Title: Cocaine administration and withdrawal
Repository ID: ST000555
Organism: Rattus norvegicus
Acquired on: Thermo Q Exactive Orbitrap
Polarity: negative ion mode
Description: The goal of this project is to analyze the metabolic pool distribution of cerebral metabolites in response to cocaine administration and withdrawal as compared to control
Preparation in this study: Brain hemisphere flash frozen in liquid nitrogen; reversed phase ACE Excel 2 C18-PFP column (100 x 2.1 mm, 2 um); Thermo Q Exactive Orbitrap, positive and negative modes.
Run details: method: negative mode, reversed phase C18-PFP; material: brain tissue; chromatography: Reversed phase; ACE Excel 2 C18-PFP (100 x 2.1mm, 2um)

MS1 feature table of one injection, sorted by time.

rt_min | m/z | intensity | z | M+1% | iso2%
6.12 | 731.6 | 1.2e4 | - | - | -
6.12 | 635.9 | 1.0e4 | - | - | -
6.12 | 838.8 | 9.4e3 | - | - | -
6.12 | 631.6 | 8.8e3 | - | - | -
6.12 | 709.3 | 7.1e3 | - | - | -
6.12 | 752.4 | 6.2e3 | - | - | -
6.12 | 636.9 | 2.9e4 | - | - | -
6.12 | 801.9 | 2.5e4 | 1 | 34 | -
6.12 | 465.5 | 1.3e4 | 1 | 45 | -
6.12 | 930.1 | 1.2e4 | - | - | -
6.12 | 475.5 | 1.1e4 | - | - | -
6.12 | 684.9 | 1.0e4 | - | - | -
6.12 | 649.3 | 7.6e3 | - | - | -
6.12 | 391.4 | 7.1e3 | - | - | -
6.12 | 975.0 | 7.0e3 | - | - | -
6.12 | 900.0 | 6.5e3 | - | - | -
6.12 | 582.5 | 6.3e3 | - | - | -
6.12 | 769.1 | 6.2e3 | - | - | -
6.12 | 394.3 | 6.2e3 | - | - | -
6.12 | 523.4 | 5.9e3 | - | - | -
6.13 | 885.2 | 1.8e4 | - | - | -
6.13 | 947.4 | 1.8e4 | 1 | 41 | -
6.13 | 877.0 | 1.4e4 | - | - | -
6.13 | 813.5 | 1.2e4 | - | - | -
6.13 | 882.8 | 1.2e4 | - | - | -
6.13 | 758.1 | 8.6e3 | - | - | -
6.13 | 674.9 | 7.0e3 | - | - | -
6.14 | 886.2 | 2.3e4 | - | - | -
6.14 | 651.4 | 2.2e4 | - | - | -
6.14 | 870.1 | 2.0e4 | - | - | -
6.14 | 946.9 | 1.7e4 | - | - | -
6.14 | 865.5 | 1.6e4 | - | - | -
6.14 | 999.5 | 1.2e4 | - | - | -
6.14 | 982.2 | 1.2e4 | - | - | -
6.14 | 668.7 | 1.1e4 | - | - | -
6.14 | 794.4 | 1.1e4 | - | - | -
6.14 | 907.2 | 1.0e4 | - | - | -
6.14 | 955.1 | 9.3e3 | - | - | -
6.14 | 995.7 | 9.0e3 | - | - | -
6.14 | 851.1 | 9.0e3 | - | - | -
